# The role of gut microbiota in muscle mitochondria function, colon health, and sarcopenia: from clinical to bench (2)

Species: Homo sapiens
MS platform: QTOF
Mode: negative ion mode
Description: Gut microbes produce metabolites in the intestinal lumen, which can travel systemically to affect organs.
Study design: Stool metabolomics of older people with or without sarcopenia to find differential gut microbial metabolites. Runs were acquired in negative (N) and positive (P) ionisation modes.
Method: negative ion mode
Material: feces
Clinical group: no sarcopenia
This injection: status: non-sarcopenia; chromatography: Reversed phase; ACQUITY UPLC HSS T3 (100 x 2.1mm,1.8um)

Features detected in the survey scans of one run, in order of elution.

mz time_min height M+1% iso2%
498.317 7.00 1.4e3 34 -
371.189 7.00 4.7e2 - -
492.331 7.00 4.6e2 - -
201.834 7.00 3.3e2 - -
198.907 7.01 3.6e2 - -
1061.548 7.02 7.7e2 63 -
110.984 7.02 3.5e2 - -
529.866 7.02 2.5e2 - -
1063.562 7.03 1.9e3 46 -
628.296 7.03 3.9e2 - -
195.933 7.04 3.9e2 - -
629.291 7.04 3.3e2 - -
257.175 7.05 4.6e2 - -
923.587 7.05 4.1e2 - -
364.938 7.05 3.5e2 - -
367.157 7.06 7.6e2 - -
201.802 7.06 6.8e2 - -
521.346 7.06 4.6e2 - -
473.117 7.06 3.7e2 - -
539.245 7.06 3.1e2 - -
467.210 7.06 2.7e2 - -
552.126 7.07 2.0e3 30 87
454.279 7.07 1.5e3 27 -
313.238 7.07 1.5e3 - -
476.261 7.07 1.5e3 - -
556.120 7.07 7.0e2 - -
407.279 7.07 6.1e2 - -
470.275 7.07 5.8e2 - -
805.556 7.07 4.9e2 - -
573.193 7.07 4.8e2 - -
178.834 7.07 4.2e2 - -
349.214 7.07 4.1e2 - -
555.222 7.07 3.6e2 - -
489.316 7.07 3.2e2 - -
487.272 7.08 8.2e2 31 -
449.243 7.08 8.1e2 - -
512.323 7.08 5.0e2 - -
607.455 7.08 4.1e2 - -
443.255 7.08 4.0e2 - -
552.249 7.08 3.2e2 - -
